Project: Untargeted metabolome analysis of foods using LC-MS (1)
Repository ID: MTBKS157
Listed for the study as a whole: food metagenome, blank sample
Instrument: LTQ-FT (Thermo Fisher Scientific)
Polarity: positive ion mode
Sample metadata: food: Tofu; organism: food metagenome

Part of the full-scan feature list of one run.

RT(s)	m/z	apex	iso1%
779	575.229	3.1e4	18
781	652.079	2.6e4	25
788	395.998	2.2e4	-
791	912.168	2.6e4	-
793	784.308	5.4e4	27
793	622.255	2.6e4	26
795	536.889	3.2e4	40
797	636.085	4.4e4	18
797	348.070	3.2e4	12
797	386.202	3.0e4	-
798	242.982	3.0e4	-
798	514.061	2.7e4	54
798	290.135	2.5e4	-
800	682.911	3.4e4	37
800	659.112	2.7e4	-
802	675.107	7.3e4	-
802	589.070	6.7e4	-
802	309.075	4.5e4	-
802	329.007	4.3e4	-
802	338.057	3.5e4	-
802	238.092	3.3e4	-
802	467.079	3.0e4	-
803	875.944	1.0e5	38
803	690.551	8.5e4	-
803	613.827	8.3e4	-
803	247.129	7.0e4	-
803	683.919	6.4e4	-
803	330.060	4.8e4	-
803	613.815	3.8e4	-
803	410.123	3.1e4	-
803	424.956	3.1e4	-
803	690.541	3.0e4	-
803	247.128	2.9e4	-
803	652.080	2.8e4	-
803	394.601	2.6e4	-
803	556.540	2.3e4	-
803	460.366	2.2e4	-
803	552.436	2.2e4	-
805	690.569	1.0e5	-
805	613.841	9.8e4	-
805	964.821	9.3e4	-
805	614.738	9.2e4	-
805	346.054	9.1e4	-
805	750.201	8.7e4	-
805	612.644	8.6e4	-
805	492.153	8.3e4	-
805	562.950	8.3e4	-
805	962.240	8.0e4	-
805	874.938	7.5e4	-
805	967.416	7.4e4	-
805	959.673	7.2e4	-
805	789.219	7.1e4	-
805	517.715	7.0e4	-
805	562.070	6.7e4	-
805	747.085	6.7e4	-
805	561.193	6.6e4	-
805	539.581	6.6e4	32
805	748.640	6.5e4	-
805	1120.605	6.2e4	-
805	552.458	6.2e4	-
805	1066.965	6.1e4	-
805	560.319	6.0e4	-
805	677.019	6.0e4	-
805	1124.107	5.7e4	-
805	519.210	5.6e4	41
805	610.564	5.3e4	-
805	376.171	5.2e4	-
805	1127.630	5.2e4	-
805	697.962	4.8e4	96
805	563.832	4.8e4	-
805	516.971	4.6e4	-
805	847.064	4.6e4	-
805	422.122	4.4e4	-
805	416.118	4.4e4	-
805	193.034	4.4e4	-
805	846.067	4.3e4	-
805	481.132	4.3e4	-
805	839.159	4.2e4	-
805	380.112	4.0e4	-
805	1125.866	4.0e4	-
805	736.303	4.0e4	112
805	966.116	3.9e4	-
805	682.042	3.8e4	-
805	845.073	3.7e4	-
805	674.480	3.6e4	-
805	615.790	3.6e4	-
805	841.121	3.6e4	-
805	502.236	3.6e4	-
805	671.960	3.5e4	-
805	482.099	3.4e4	-
805	1343.873	3.4e4	-
805	561.632	3.3e4	-
805	518.835	3.3e4	-
805	567.045	3.2e4	-
805	424.138	3.2e4	-
805	483.720	3.1e4	-
805	323.182	3.0e4	-
805	759.072	3.0e4	-
805	601.781	3.0e4	-
805	559.448	2.9e4	-
